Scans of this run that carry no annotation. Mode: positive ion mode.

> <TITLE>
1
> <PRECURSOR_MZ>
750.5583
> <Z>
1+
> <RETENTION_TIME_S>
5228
| Ion m/z | I |
| ---: | ---: |
| 732.6216 | 100.0 |
| 733.5216 | 84.7 |
| 390.2538 | 63.4 |
| 364.3092 | 59.0 |
| 665.4155 | 41.2 |
| 626.7545 | 39.0 |
| 387.4604 | 37.6 |
| 714.7219 | 22.4 |
| 707.6401 | 19.7 |
| 386.7918 | 19.3 |
$$$$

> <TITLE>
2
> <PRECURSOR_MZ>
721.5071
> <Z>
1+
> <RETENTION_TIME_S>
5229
| Ion m/z | I |
| ---: | ---: |
| 703.6801 | 100.0 |
| 661.6085 | 73.2 |
| 704.6051 | 47.1 |
| 685.8794 | 33.5 |
| 595.6401 | 30.0 |
| 702.7891 | 27.5 |
| 705.7142 | 21.4 |
| 184.0815 | 17.8 |
| 451.3593 | 17.0 |
| 594.9591 | 16.0 |
$$$$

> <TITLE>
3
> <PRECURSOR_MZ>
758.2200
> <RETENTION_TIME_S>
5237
| Ion m/z | I |
| ---: | ---: |
| 184.0730 | 100.0 |
| 299.0614 | 28.4 |
| 359.0280 | 22.0 |
| 149.0446 | 18.0 |
| 281.0507 | 15.2 |
| 415.0359 | 11.9 |
| 355.0692 | 10.7 |
| 221.0837 | 10.5 |
| 341.0175 | 9.1 |
| 225.0424 | 8.3 |
$$$$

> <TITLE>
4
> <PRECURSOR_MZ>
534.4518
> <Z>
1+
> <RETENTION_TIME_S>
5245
| Ion m/z | I |
| ---: | ---: |
| 516.5645 | 100.0 |
| 517.4644 | 58.3 |
| 475.5304 | 35.4 |
| 474.4767 | 27.3 |
| 385.3561 | 24.1 |
| 296.3550 | 23.2 |
| 476.5307 | 17.3 |
| 492.5342 | 16.9 |
| 449.3983 | 16.8 |
| 447.2354 | 13.5 |
$$$$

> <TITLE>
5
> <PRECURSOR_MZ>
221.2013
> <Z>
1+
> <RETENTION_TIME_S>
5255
| Ion m/z | I |
| ---: | ---: |
| 221.2010 | 100.0 |
| 160.9266 | 1.2 |
| 165.0546 | 0.8 |
| 192.1619 | 0.8 |
| 151.1225 | 0.7 |
| 179.1068 | 0.6 |
| 193.1219 | 0.6 |
$$$$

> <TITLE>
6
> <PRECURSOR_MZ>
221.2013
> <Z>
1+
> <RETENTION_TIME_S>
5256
| Ion m/z | I |
| ---: | ---: |
| 203.2167 | 100.0 |
| 161.1412 | 30.8 |
| 204.1142 | 24.8 |
| 165.0261 | 19.0 |
| 163.1361 | 18.7 |
| 193.2482 | 14.3 |
| 179.0414 | 13.1 |
| 52.0145 | 10.7 |
| 151.1641 | 10.1 |
| 120.9355 | 10.0 |
$$$$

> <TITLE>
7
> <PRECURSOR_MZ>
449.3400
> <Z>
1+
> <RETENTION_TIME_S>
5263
| Ion m/z | I |
| ---: | ---: |
| 431.4332 | 100.0 |
| 290.1710 | 69.8 |
| 291.2124 | 63.4 |
| 142.1110 | 39.9 |
| 309.3005 | 36.9 |
| 141.1761 | 36.7 |
| 432.4517 | 30.6 |
| 288.9899 | 25.2 |
| 308.2998 | 23.8 |
| 433.3020 | 22.9 |
$$$$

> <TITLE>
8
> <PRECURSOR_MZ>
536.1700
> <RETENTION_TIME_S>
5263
| Ion m/z | I |
| ---: | ---: |
| 299.0614 | 100.0 |
| 281.0508 | 59.2 |
| 149.0447 | 58.2 |
| 415.0360 | 35.1 |
| 344.9758 | 27.4 |
| 417.8567 | 18.1 |
| 167.0553 | 18.1 |
| 359.0280 | 16.4 |
| 221.0838 | 11.6 |
| 223.0632 | 10.8 |
$$$$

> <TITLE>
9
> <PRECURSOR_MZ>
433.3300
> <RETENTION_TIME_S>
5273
| Ion m/z | I |
| ---: | ---: |
| 320.9119 | 100.0 |
| 322.9359 | 64.9 |
| 275.0660 | 35.6 |
| 415.4473 | 28.1 |
| 289.1594 | 27.3 |
| 318.9372 | 22.1 |
| 127.1407 | 14.2 |
| 416.4234 | 11.3 |
| 210.8952 | 10.1 |
| 293.2101 | 8.1 |
$$$$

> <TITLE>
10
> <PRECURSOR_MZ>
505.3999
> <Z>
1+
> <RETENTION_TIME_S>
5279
| Ion m/z | I |
| ---: | ---: |
| 487.4746 | 100.0 |
| 497.0195 | 23.6 |
| 283.1991 | 21.6 |
| 445.4561 | 17.2 |
| 447.3364 | 15.5 |
| 496.3919 | 12.8 |
| 461.3351 | 11.4 |
| 281.0783 | 8.9 |
| 463.4977 | 8.7 |
| 405.3472 | 7.8 |
$$$$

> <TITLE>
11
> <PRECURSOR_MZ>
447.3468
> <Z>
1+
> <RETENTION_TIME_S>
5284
| Ion m/z | I |
| ---: | ---: |
| 289.0847 | 100.0 |
| 141.0805 | 50.7 |
| 307.1657 | 27.5 |
| 85.0671 | 10.0 |
| 99.0436 | 9.2 |
| 431.2100 | 6.0 |
| 148.9715 | 3.0 |
| 429.3829 | 2.5 |
$$$$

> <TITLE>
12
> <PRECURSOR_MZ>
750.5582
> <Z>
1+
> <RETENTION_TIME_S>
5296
| Ion m/z | I |
| ---: | ---: |
| 732.6840 | 100.0 |
| 364.3363 | 49.9 |
| 390.3248 | 43.2 |
| 387.4137 | 39.8 |
| 733.5609 | 35.6 |
| 386.8109 | 21.7 |
| 626.7820 | 20.9 |
| 392.3651 | 20.7 |
| 674.6224 | 18.6 |
| 691.5930 | 16.6 |
$$$$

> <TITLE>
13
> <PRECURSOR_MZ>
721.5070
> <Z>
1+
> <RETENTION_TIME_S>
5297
| Ion m/z | I |
| ---: | ---: |
| 184.0730 | 100.0 |
| 185.0764 | 11.2 |
| 146.9805 | 4.2 |
| 156.9467 | 3.8 |
| 463.8732 | 3.6 |
| 226.9787 | 3.6 |
| 684.3758 | 3.5 |
| 152.0971 | 3.2 |
| 343.2066 | 3.0 |
$$$$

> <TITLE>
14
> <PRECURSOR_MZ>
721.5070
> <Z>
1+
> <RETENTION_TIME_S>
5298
| Ion m/z | I |
| ---: | ---: |
| 703.8926 | 100.0 |
| 704.7887 | 70.9 |
| 595.5118 | 65.6 |
| 661.6974 | 41.4 |
| 647.5647 | 32.4 |
| 678.6908 | 28.7 |
| 184.0781 | 27.8 |
| 662.7679 | 26.2 |
| 663.6699 | 26.2 |
| 703.0139 | 26.2 |
$$$$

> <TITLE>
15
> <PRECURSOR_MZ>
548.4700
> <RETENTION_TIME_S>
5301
| Ion m/z | I |
| ---: | ---: |
| 120.9952 | 100.0 |
| 489.2352 | 86.1 |
| 306.1393 | 68.4 |
| 466.3269 | 67.5 |
| 492.1863 | 65.5 |
| 107.0845 | 61.3 |
| 166.9244 | 59.8 |
| 514.4223 | 58.3 |
| 384.3231 | 58.3 |
| 164.2148 | 57.1 |
$$$$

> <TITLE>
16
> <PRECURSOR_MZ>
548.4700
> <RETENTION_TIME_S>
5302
| Ion m/z | I |
| ---: | ---: |
| 530.5438 | 100.0 |
| 531.4754 | 73.5 |
| 475.5076 | 55.1 |
| 488.3835 | 17.9 |
| 512.4131 | 13.8 |
| 540.1737 | 13.4 |
| 305.2625 | 10.1 |
| 490.3955 | 7.8 |
| 489.4634 | 7.7 |
| 532.2520 | 6.1 |
$$$$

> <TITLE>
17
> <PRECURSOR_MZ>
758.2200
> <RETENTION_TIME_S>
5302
| Ion m/z | I |
| ---: | ---: |
| 184.0731 | 100.0 |
| 299.0614 | 29.5 |
| 359.0283 | 17.7 |
| 415.0357 | 17.7 |
| 281.0508 | 16.8 |
| 355.0695 | 14.4 |
| 149.0447 | 13.4 |
| 429.0881 | 9.9 |
| 341.0173 | 9.8 |
| 221.0838 | 9.7 |
$$$$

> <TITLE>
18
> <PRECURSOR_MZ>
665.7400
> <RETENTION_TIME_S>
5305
| Ion m/z | I |
| ---: | ---: |
| 665.7352 | 100.0 |
| 352.3929 | 16.9 |
| 353.3962 | 7.9 |
| 647.7248 | 7.2 |
| 646.7202 | 5.7 |
| 356.3882 | 1.7 |
| 338.3763 | 0.9 |
| 357.3891 | 0.7 |
$$$$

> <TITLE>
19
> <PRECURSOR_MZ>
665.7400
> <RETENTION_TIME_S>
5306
| Ion m/z | I |
| ---: | ---: |
| 609.4774 | 100.0 |
| 647.8477 | 34.5 |
| 646.9930 | 25.8 |
| 608.4514 | 22.8 |
| 648.8863 | 19.4 |
| 553.4037 | 12.4 |
| 630.7986 | 6.2 |
| 552.3961 | 5.4 |
| 607.5877 | 5.2 |
| 610.4610 | 5.0 |
$$$$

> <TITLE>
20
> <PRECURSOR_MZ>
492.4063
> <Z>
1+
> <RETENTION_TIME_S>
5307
| Ion m/z | I |
| ---: | ---: |
| 474.4855 | 100.0 |
| 447.4626 | 50.9 |
| 475.4534 | 39.4 |
| 432.4007 | 24.0 |
| 434.2719 | 20.6 |
| 392.9987 | 15.6 |
| 457.3932 | 14.1 |
| 476.2862 | 13.4 |
| 343.1389 | 12.1 |
| 435.3188 | 11.4 |
$$$$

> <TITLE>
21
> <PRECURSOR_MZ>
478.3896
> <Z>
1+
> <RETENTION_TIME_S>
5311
| Ion m/z | I |
| ---: | ---: |
| 419.8515 | 100.0 |
| 360.8386 | 34.0 |
| 322.9137 | 31.5 |
| 304.9040 | 14.8 |
| 167.9932 | 7.8 |
| 263.9013 | 6.9 |
| 281.9103 | 4.6 |
| 95.0855 | 4.0 |
| 102.1276 | 3.9 |
| 418.8513 | 3.7 |
$$$$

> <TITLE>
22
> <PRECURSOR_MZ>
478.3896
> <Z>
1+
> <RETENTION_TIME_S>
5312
| Ion m/z | I |
| ---: | ---: |
| 460.4275 | 100.0 |
| 461.3352 | 64.7 |
| 420.2910 | 14.8 |
| 393.4345 | 13.9 |
| 419.3991 | 11.3 |
| 416.4298 | 10.0 |
| 421.2200 | 9.9 |
| 417.6636 | 9.8 |
| 443.4456 | 9.8 |
| 270.2409 | 8.9 |
$$$$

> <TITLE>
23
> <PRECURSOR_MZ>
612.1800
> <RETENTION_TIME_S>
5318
| Ion m/z | I |
| ---: | ---: |
| 357.0671 | 100.0 |
| 355.0693 | 60.7 |
| 356.0697 | 38.6 |
| 221.0838 | 22.0 |
| 239.0945 | 14.9 |
| 299.0617 | 14.1 |
| 149.0445 | 13.9 |
| 417.0340 | 12.4 |
| 285.0090 | 11.9 |
| 301.0585 | 11.4 |
$$$$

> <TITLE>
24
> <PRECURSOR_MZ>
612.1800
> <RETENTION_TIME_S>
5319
| Ion m/z | I |
| ---: | ---: |
| 357.1286 | 100.0 |
| 355.1578 | 56.5 |
| 356.1201 | 36.4 |
| 595.4026 | 16.0 |
| 579.2134 | 9.9 |
| 594.5460 | 7.4 |
| 281.1177 | 6.8 |
| 373.1509 | 6.5 |
| 283.2242 | 5.1 |
| 221.1284 | 3.9 |
$$$$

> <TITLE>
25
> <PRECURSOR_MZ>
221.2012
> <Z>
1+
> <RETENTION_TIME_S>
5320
| Ion m/z | I |
| ---: | ---: |
| 221.2007 | 100.0 |
| 160.9263 | 1.0 |
| 179.1061 | 0.6 |
| 193.1212 | 0.5 |
$$$$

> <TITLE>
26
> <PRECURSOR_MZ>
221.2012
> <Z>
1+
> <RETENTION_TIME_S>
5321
| Ion m/z | I |
| ---: | ---: |
| 203.1296 | 100.0 |
| 165.1499 | 24.0 |
| 163.1956 | 22.1 |
| 193.0987 | 18.9 |
| 179.1823 | 18.8 |
| 161.0800 | 12.3 |
| 204.1326 | 10.9 |
| 137.0746 | 6.9 |
| 180.1949 | 5.7 |
| 162.0730 | 5.1 |
$$$$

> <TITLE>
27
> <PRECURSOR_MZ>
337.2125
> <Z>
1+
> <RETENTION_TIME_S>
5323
| Ion m/z | I |
| ---: | ---: |
| 319.2868 | 100.0 |
| 295.1988 | 20.2 |
| 279.2976 | 19.8 |
| 277.2903 | 11.7 |
| 320.2773 | 11.5 |
| 291.3196 | 11.4 |
| 249.1776 | 10.4 |
| 305.1842 | 6.3 |
| 136.9098 | 5.4 |
| 252.3027 | 5.1 |
$$$$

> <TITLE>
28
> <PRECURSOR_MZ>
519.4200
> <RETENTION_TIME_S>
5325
| Ion m/z | I |
| ---: | ---: |
| 501.5450 | 100.0 |
| 461.4045 | 23.3 |
| 459.3367 | 20.1 |
| 502.5265 | 16.0 |
| 503.2477 | 13.8 |
| 460.2387 | 10.7 |
| 193.2425 | 10.4 |
| 281.2737 | 10.1 |
| 401.2973 | 8.6 |
| 419.4683 | 7.3 |
$$$$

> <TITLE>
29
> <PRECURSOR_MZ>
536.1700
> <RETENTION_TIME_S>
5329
| Ion m/z | I |
| ---: | ---: |
| 299.0613 | 100.0 |
| 281.0508 | 60.2 |
| 415.0359 | 55.8 |
| 149.0446 | 43.9 |
| 476.8693 | 21.4 |
| 359.0278 | 16.0 |
| 344.9758 | 14.4 |
| 167.0551 | 13.4 |
| 221.0838 | 10.1 |
| 417.8564 | 10.1 |
$$$$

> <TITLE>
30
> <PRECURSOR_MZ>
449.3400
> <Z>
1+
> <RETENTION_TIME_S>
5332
| Ion m/z | I |
| ---: | ---: |
| 431.4074 | 100.0 |
| 291.1927 | 81.8 |
| 141.0679 | 41.7 |
| 290.2013 | 37.1 |
| 142.1758 | 33.7 |
| 389.3181 | 25.0 |
| 289.1868 | 21.9 |
| 433.3144 | 18.1 |
| 309.3297 | 18.0 |
| 403.2940 | 17.1 |
$$$$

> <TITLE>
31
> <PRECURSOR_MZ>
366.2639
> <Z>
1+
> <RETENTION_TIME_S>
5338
| Ion m/z | I |
| ---: | ---: |
| 348.2870 | 100.0 |
| 349.2873 | 57.3 |
| 330.2571 | 33.2 |
| 308.3706 | 24.3 |
| 281.2371 | 22.2 |
| 238.8617 | 18.0 |
| 324.3120 | 16.9 |
| 338.1288 | 16.6 |
| 321.3260 | 12.7 |
| 310.2500 | 12.5 |
$$$$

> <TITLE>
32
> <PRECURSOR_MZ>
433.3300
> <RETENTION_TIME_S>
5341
| Ion m/z | I |
| ---: | ---: |
| 320.8950 | 100.0 |
| 322.9056 | 67.2 |
| 289.1227 | 27.7 |
| 275.1276 | 25.8 |
| 141.0288 | 16.6 |
| 318.9969 | 14.4 |
| 321.9539 | 10.9 |
| 416.3399 | 9.3 |
| 210.9862 | 9.0 |
| 127.1335 | 8.3 |
$$$$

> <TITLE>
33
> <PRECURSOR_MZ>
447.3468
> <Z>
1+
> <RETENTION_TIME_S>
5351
| Ion m/z | I |
| ---: | ---: |
| 289.1701 | 100.0 |
| 141.1029 | 53.2 |
| 307.2361 | 31.6 |
| 85.1022 | 11.9 |
| 99.1021 | 9.8 |
| 431.1681 | 7.1 |
| 149.0601 | 4.1 |
| 429.5232 | 2.5 |
| 287.7189 | 2.2 |
$$$$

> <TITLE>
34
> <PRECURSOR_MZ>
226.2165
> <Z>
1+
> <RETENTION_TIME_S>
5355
| Ion m/z | I |
| ---: | ---: |
| 166.0849 | 100.0 |
| 167.1381 | 88.1 |
| 86.0987 | 31.3 |
| 208.0820 | 22.6 |
| 100.0928 | 21.5 |
| 141.1467 | 20.5 |
| 150.1957 | 18.9 |
| 209.2220 | 16.5 |
| 184.1479 | 5.0 |
| 155.0655 | 4.7 |
$$$$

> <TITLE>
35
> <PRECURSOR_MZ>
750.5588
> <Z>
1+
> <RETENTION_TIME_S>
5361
| Ion m/z | I |
| ---: | ---: |
| 732.8077 | 100.0 |
| 364.4274 | 69.9 |
| 626.7759 | 62.5 |
| 690.3643 | 47.5 |
| 733.7709 | 39.0 |
| 390.3251 | 33.0 |
| 387.4220 | 32.8 |
| 665.8721 | 31.2 |
| 472.4774 | 23.4 |
| 715.0209 | 22.9 |
$$$$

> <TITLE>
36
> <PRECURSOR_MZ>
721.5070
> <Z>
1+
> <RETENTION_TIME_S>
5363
| Ion m/z | I |
| ---: | ---: |
| 184.0731 | 100.0 |
| 185.0760 | 10.2 |
| 686.6512 | 5.4 |
| 533.3896 | 5.3 |
| 106.8848 | 5.2 |
| 368.1481 | 5.2 |
| 357.1448 | 5.1 |
| 565.2354 | 4.9 |
| 109.1006 | 4.8 |
| 324.9526 | 4.7 |
$$$$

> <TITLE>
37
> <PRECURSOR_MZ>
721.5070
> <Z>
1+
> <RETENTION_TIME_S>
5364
| Ion m/z | I |
| ---: | ---: |
| 703.7734 | 100.0 |
| 704.7787 | 57.6 |
| 661.5598 | 41.4 |
| 705.6305 | 30.6 |
| 702.8423 | 27.2 |
| 184.0575 | 26.5 |
| 573.5755 | 25.0 |
| 663.7001 | 23.6 |
| 595.5037 | 18.4 |
| 713.5125 | 14.1 |
$$$$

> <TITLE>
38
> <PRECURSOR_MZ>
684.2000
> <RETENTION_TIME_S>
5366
| Ion m/z | I |
| ---: | ---: |
| 552.6066 | 100.0 |
| 359.0279 | 93.3 |
| 429.0880 | 93.1 |
| 355.0692 | 85.4 |
| 341.0171 | 49.3 |
| 221.0838 | 34.3 |
| 225.0424 | 25.1 |
| 239.0943 | 22.2 |
| 149.0446 | 19.6 |
| 299.0609 | 19.5 |
$$$$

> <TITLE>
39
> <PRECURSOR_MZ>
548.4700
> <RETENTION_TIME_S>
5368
| Ion m/z | I |
| ---: | ---: |
| 133.0859 | 100.0 |
| 187.0298 | 71.4 |
| 214.8027 | 70.4 |
| 142.1008 | 63.3 |
| 116.8934 | 61.0 |
| 194.1583 | 52.6 |
| 175.1728 | 52.5 |
| 352.9195 | 48.1 |
$$$$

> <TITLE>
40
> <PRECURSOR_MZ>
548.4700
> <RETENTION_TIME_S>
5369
| Ion m/z | I |
| ---: | ---: |
| 530.6261 | 100.0 |
| 531.4673 | 100.0 |
| 475.3670 | 82.3 |
| 488.5225 | 27.4 |
| 489.4018 | 24.8 |
| 463.3411 | 22.0 |
| 490.4399 | 14.6 |
| 539.9669 | 14.0 |
| 491.4868 | 13.7 |
| 512.3041 | 13.4 |
$$$$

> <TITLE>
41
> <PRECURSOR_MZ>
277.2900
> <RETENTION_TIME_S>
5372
| Ion m/z | I |
| ---: | ---: |
| 146.1242 | 100.0 |
| 132.1179 | 38.4 |
| 259.1934 | 13.5 |
| 235.1660 | 6.4 |
| 203.0389 | 5.4 |
| 221.1708 | 4.8 |
| 260.1901 | 3.0 |
$$$$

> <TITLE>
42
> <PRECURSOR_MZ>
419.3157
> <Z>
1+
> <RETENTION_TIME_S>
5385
| Ion m/z | I |
| ---: | ---: |
| 275.0591 | 100.0 |
| 419.3216 | 51.3 |
| 293.1038 | 47.2 |
| 127.0288 | 45.0 |
| 401.4036 | 40.8 |
| 149.0439 | 27.7 |
| 402.4118 | 10.7 |
| 85.1103 | 9.9 |
| 361.2388 | 8.2 |
| 261.1678 | 7.8 |
$$$$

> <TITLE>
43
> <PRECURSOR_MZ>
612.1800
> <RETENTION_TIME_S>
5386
| Ion m/z | I |
| ---: | ---: |
| 357.0669 | 100.0 |
| 355.0692 | 59.6 |
| 356.0699 | 36.6 |
| 221.0837 | 25.4 |
| 239.0942 | 14.3 |
| 299.0612 | 14.1 |
| 301.0580 | 14.0 |
| 149.0446 | 13.9 |
| 417.0345 | 13.1 |
| 285.0092 | 11.4 |
$$$$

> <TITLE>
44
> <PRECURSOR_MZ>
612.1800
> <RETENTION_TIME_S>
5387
| Ion m/z | I |
| ---: | ---: |
| 357.1140 | 100.0 |
| 355.1165 | 54.0 |
| 356.1137 | 36.8 |
| 595.4948 | 12.9 |
| 594.6605 | 8.0 |
| 579.2386 | 7.9 |
| 373.2244 | 5.8 |
| 593.7701 | 4.6 |
| 281.1422 | 4.5 |
| 371.1979 | 4.3 |
$$$$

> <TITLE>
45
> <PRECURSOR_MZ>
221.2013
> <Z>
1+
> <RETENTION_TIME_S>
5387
| Ion m/z | I |
| ---: | ---: |
| 221.2007 | 100.0 |
| 160.9266 | 1.2 |
| 165.0544 | 0.8 |
| 193.1212 | 0.6 |
| 175.1122 | 0.5 |
| 179.1059 | 0.5 |
| 161.0958 | 0.5 |
$$$$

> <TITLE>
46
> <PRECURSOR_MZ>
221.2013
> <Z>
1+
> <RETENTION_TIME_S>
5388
| Ion m/z | I |
| ---: | ---: |
| 203.2600 | 100.0 |
| 163.1118 | 34.8 |
| 161.1369 | 18.2 |
| 175.1996 | 16.8 |
| 193.1605 | 14.1 |
| 179.1944 | 13.5 |
| 123.1305 | 12.0 |
| 165.1318 | 8.6 |
| 177.1212 | 4.7 |
| 161.9807 | 4.4 |
$$$$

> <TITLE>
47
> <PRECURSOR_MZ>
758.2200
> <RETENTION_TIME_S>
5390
| Ion m/z | I |
| ---: | ---: |
| 184.0730 | 100.0 |
| 299.0612 | 26.6 |
| 359.0281 | 20.6 |
| 149.0447 | 17.9 |
| 281.0506 | 16.1 |
| 415.0359 | 12.3 |
| 355.0691 | 10.6 |
| 221.0837 | 9.6 |
| 341.0170 | 9.4 |
| 225.0422 | 9.1 |
$$$$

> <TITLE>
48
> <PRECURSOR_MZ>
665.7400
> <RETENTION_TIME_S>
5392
| Ion m/z | I |
| ---: | ---: |
| 609.5204 | 100.0 |
| 647.8677 | 29.4 |
| 646.9366 | 17.5 |
| 608.5342 | 17.2 |
| 648.7682 | 14.0 |
| 553.5286 | 12.3 |
| 630.7592 | 6.8 |
| 607.6329 | 4.7 |
| 552.5223 | 4.5 |
| 610.7575 | 3.9 |
$$$$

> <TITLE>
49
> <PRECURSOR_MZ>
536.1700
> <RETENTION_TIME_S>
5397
| Ion m/z | I |
| ---: | ---: |
| 299.0615 | 100.0 |
| 281.0508 | 57.8 |
| 415.0362 | 54.6 |
| 149.0447 | 42.5 |
| 476.8696 | 18.2 |
| 359.0283 | 15.7 |
| 344.9759 | 13.6 |
| 167.0553 | 11.9 |
| 223.0632 | 10.4 |
| 417.8566 | 9.2 |
$$$$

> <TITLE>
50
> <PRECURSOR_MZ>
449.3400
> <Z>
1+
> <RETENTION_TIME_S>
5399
| Ion m/z | I |
| ---: | ---: |
| 431.4315 | 100.0 |
| 290.2483 | 73.2 |
| 291.2267 | 70.3 |
| 142.1410 | 33.4 |
| 309.2972 | 26.7 |
| 432.2016 | 24.7 |
| 391.3910 | 23.9 |
| 308.2952 | 22.3 |
| 433.3111 | 20.6 |
| 389.3658 | 20.0 |
$$$$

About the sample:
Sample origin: Homo sapiens
MS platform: LTQ Orbitrap Velos
Method: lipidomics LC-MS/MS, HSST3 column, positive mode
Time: 24 h
Material: primary lung fibroblasts
Treatment: icMERS-CoV infection
Dataset: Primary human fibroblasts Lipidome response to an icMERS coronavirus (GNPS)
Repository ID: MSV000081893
